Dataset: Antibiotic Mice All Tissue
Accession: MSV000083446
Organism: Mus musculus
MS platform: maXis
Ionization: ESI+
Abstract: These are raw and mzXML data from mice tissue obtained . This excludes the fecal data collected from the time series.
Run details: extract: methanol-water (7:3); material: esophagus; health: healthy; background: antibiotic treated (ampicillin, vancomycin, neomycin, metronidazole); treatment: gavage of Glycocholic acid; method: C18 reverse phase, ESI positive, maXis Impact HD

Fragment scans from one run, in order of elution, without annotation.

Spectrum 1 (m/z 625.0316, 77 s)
393.9686/7;413.9814/3;415.9721/3;455.9874/7;476.0052/3;477.9899/6;540.0038/13;558.0222/3;622.0292/100;623.0319/27

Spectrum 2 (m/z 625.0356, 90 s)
331.9540/3;393.9707/6;413.9817/3;415.9731/4;455.9852/4;475.9919/4;477.9973/7;540.0043/17;541.0075/4;558.0211/6;559.0153/3;621.9376/4;622.0291/100;623.0335/26

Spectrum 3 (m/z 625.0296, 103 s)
393.9743/4;413.9744/2;455.9881/4;457.9911/2;475.9953/5;477.9921/7;540.0069/15;541.0050/3;558.0152/7;622.0313/100;623.0322/24

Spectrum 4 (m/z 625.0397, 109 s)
331.9560/2;351.9666/2;393.9681/3;415.9644/2;455.9838/4;475.9964/4;477.9903/6;540.0079/14;541.0092/3;558.0110/6;622.0270/100;623.0318/25

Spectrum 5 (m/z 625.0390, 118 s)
331.9488/2;351.9627/2;393.9681/4;475.9977/5;477.9917/5;478.9891/2;540.0066/16;541.0098/4;558.0134/4;622.0311/100;623.0320/29

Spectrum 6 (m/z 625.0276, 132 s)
289.9452/4;290.9227/3;331.9514/7;393.9734/5;415.9731/7;455.9852/10;477.9920/9;479.0024/4;540.0061/17;541.0067/4;558.0135/5;621.9220/3;622.0292/100;623.0316/38

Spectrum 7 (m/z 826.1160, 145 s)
146.0636/4;159.0933/6;188.0706/50;189.0704/5;205.0960/36;249.0582/5;622.0267/100;623.0425/19;623.9548/5

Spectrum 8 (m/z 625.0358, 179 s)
289.9384/2;331.9577/2;351.9621/2;393.9717/2;413.9736/4;455.9883/4;475.9920/5;477.9894/4;540.0063/18;558.0179/4;622.0291/100;623.0303/31

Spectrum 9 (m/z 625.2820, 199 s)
274.9398/3;289.9516/3;331.9543/5;393.9692/6;413.9783/4;415.9592/3;455.9934/4;477.9987/7;540.0067/13;541.0085/3;558.0137/6;621.9489/5;622.0298/100;623.0348/44

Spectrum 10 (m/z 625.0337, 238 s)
289.9381/3;393.9714/7;415.9790/3;455.9913/3;475.9968/4;477.9920/8;478.9927/2;540.0044/14;541.0095/2;558.0179/4;622.0287/100;623.0307/23

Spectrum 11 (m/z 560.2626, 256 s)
126.0233/5;159.0761/5;184.0594/6;186.1340/4;302.0834/4;333.2004/4;560.2601/100

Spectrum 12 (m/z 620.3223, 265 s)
287.9460/9;289.9449/7;331.9561/10;352.9460/9;393.9724/19;413.9743/16;415.9826/10;455.9870/21;457.9835/14;475.9973/17;477.9892/43;540.0078/100;541.0159/12;558.0196/29
